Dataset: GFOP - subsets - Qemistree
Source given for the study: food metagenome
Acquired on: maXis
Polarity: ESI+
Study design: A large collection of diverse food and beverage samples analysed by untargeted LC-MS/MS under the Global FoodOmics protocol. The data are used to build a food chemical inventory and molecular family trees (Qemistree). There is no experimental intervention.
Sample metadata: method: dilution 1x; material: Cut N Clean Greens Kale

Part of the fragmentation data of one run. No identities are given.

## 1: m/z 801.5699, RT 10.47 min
mass/charge  Intensity
799.532      100
801.568      78
519.293      8
521.309      6
317.250      3
654.517      3
227.201      2

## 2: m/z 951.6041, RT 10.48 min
mass/charge  Intensity
951.603      100
335.259      3
681.357      2
339.281      2

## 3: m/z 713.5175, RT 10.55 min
mass/charge  Intensity
713.518      100
711.426      3
227.201      1

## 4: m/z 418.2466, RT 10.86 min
mass/charge  Intensity
151.075      100
416.364      36
150.067      29
191.106      21
152.080      15
177.087      4
123.079      3
192.110      3
163.076      3
205.123      3
138.066      2
122.073      2
149.099      2

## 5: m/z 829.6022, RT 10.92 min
mass/charge  Intensity
829.602      100
827.565      21
613.448      3
255.233      3
519.292      3
614.454      2
635.467      2
256.233      2
227.195      2
183.040      2
277.187      2
533.339      2
660.493      1

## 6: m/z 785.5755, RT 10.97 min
mass/charge  Intensity
785.574      100
277.180      24
613.446      16
614.450      14
137.058      7
337.278      6
659.488      5
575.505      5
335.259      4
599.506      4
508.213      4
783.612      3
615.451      3
183.042      3
782.450      3
249.178      3
660.494      3
783.536      3
123.117      3
295.187      3
228.204      3
95.087       3
184.074      2

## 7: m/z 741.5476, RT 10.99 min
mass/charge  Intensity
741.550      100
612.465      2
599.502      2
738.480      1
255.233      1
227.198      1
613.458      1
600.504      1
611.467      1
183.042      1
738.440      1
377.272      1
275.196      1
119.085      1
737.793      1
335.254      1

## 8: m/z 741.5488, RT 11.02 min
mass/charge  Intensity
741.549      100
599.505      9
612.472      6
613.480      4
277.181      3
738.471      3
738.418      3
611.469      2
277.215      2
615.471      2
600.502      2
127.040      2
109.101      2
336.263      2

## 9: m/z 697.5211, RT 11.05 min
mass/charge  Intensity
697.522      100
596.479      10
575.502      7
597.484      3
261.219      2
336.262      2
335.252      2
311.254      2
576.508      2
262.219      2
694.442      1
384.326      1
595.479      1
81.072       1
263.236      1

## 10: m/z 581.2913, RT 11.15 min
mass/charge  Intensity
452.363      100
453.364      36
579.349      26
579.480      8
581.286      4
186.069      3
578.480      3
327.290      3
470.380      3
310.307      2

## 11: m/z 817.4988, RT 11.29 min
mass/charge  Intensity
799.489      100
673.481      62
800.493      46
148.997      41
674.485      33
691.489      19
817.498      16
801.491      12
814.534      8
317.249      7
692.492      7
675.489      7
373.272      7
815.027      6
521.266      6
651.499      4
167.007      4
815.501      4
693.496      3
689.471      3
465.231      3
636.597      3
654.603      3
483.250      2
318.252      2

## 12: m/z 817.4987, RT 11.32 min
mass/charge  Intensity
799.489      100
673.480      77
800.491      57
148.997      50
636.591      48
674.484      35
654.604      30
691.494      23
637.595      22
280.263      21
801.498      18
817.499      16
618.584      11
655.609      11
262.251      11
651.496      9
675.485      9
692.491      9
814.532      8
317.249      8
815.038      8
652.504      6
298.274      6
521.263      6
638.601      5
815.491      5
465.239      5
356.354      5

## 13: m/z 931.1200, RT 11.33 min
mass/charge  Intensity
931.120      100
417.250      4
765.501      4
591.373      3
475.289      3
928.640      3
707.455      3
649.409      3
87.045       2
823.544      2
117.089      2
533.323      2
157.120      2
99.079       2
928.138      2
824.554      2
881.553      2
258.163      2
662.613      1
534.341      1
865.665      1
680.614      1
708.448      1
229.140      1
464.305      1
663.618      1
531.322      1
650.412      1

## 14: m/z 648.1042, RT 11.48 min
mass/charge  Intensity
648.104      100
503.411      9
148.997      6
525.391      5
337.106      5
447.290      4
523.430      3
504.418      3
389.255      3
505.334      2
632.431      2
189.068      2
526.398      2

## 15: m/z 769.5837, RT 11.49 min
mass/charge  Intensity
769.578      100
643.458      3
317.244      2

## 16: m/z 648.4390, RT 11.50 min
mass/charge  Intensity
648.438      100
503.409      7
467.307      5
337.100      5
525.392      5
148.993      5
389.253      3
504.412      3
496.330      2
331.210      2
380.248      2
157.105      2
505.327      2
525.352      2
632.083      2
523.430      2
447.294      2

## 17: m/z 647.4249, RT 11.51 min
mass/charge  Intensity
647.421      100
503.408      22
337.103      22
148.995      16
563.380      10
632.753      10
523.429      9
504.414      9
447.291      8
247.052      8

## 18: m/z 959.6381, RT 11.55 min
mass/charge  Intensity
959.640      100
591.367      5
957.672      4
707.452      3
957.150      3
649.411      3
765.493      3
605.546      3
99.080       3
823.529      3
650.424      3
157.120      2
475.289      2
533.324      2
200.119      2
417.244      2
940.643      2

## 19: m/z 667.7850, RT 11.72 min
mass/charge  Intensity
667.787      100
651.767      4
665.548      3
649.414      3
351.228      3
651.431      2
626.897      2
438.290      2
475.283      2

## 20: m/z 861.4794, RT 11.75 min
mass/charge  Intensity
861.476      100
583.257      7
639.499      6
605.238      5
637.482      5
859.464      2
638.479      2
640.497      2
582.277      2
584.266      2

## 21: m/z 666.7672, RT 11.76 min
mass/charge  Intensity
666.768      100
651.772      11
409.259      8
496.833      6
651.438      6
467.309      5
438.790      5
394.240      4

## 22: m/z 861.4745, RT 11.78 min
mass/charge  Intensity
861.475      100
583.253      6
605.240      4
584.261      3
639.498      2
637.487      2
606.233      1

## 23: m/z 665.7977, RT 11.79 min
mass/charge  Intensity
495.266      100
551.327      74
607.391      43
552.330      29
496.271      27
439.204      22
663.464      20
608.392      17
496.330      11
651.760      11
510.563      8
652.431      8
505.337      8
365.220      8
438.281      7
525.348      7
467.311      7
440.208      7

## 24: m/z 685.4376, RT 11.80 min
mass/charge  Intensity
685.435      100
683.440      1

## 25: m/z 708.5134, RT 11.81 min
mass/charge  Intensity
607.390      100
663.455      96
551.329      83
495.266      63
664.458      51
608.394      43
552.334      33
496.269      23
665.465      9
609.403      9
439.204      8
553.339      8
708.514      4
705.456      3
440.204      3
608.278      3
497.272      2
666.459      2
687.462      2

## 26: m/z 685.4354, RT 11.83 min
mass/charge  Intensity
685.436      100

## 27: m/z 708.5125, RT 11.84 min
mass/charge  Intensity
607.391      100
663.454      91
551.329      88
495.267      65
608.396      41
664.459      39
552.334      33
496.270      20
439.202      9
665.460      8
609.401      8
553.337      7
440.203      4
687.470      3
708.510      3
497.271      2
705.464      2

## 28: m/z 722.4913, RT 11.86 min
mass/charge  Intensity
685.436      100
686.439      27
551.328      25
607.391      23
663.453      19
495.266      18
664.457      9
608.393      9
552.330      8
496.270      4
439.204      3
665.460      2
609.401      2

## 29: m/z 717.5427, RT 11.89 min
mass/charge  Intensity
717.541      100
148.997      18
715.432      15
589.422      13
495.264      10
617.448      8
607.388      8
551.328      7
567.440      6
595.468      6
590.425      5
663.461      5
619.443      4
120.966      4
597.491      4
596.478      3
618.463      2
591.435      2
437.206      2

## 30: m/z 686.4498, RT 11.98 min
mass/charge  Intensity
686.450      100
671.114      6
683.428      3
423.267      3
452.288      2
539.347      2
559.524      2
670.795      2
671.424      2
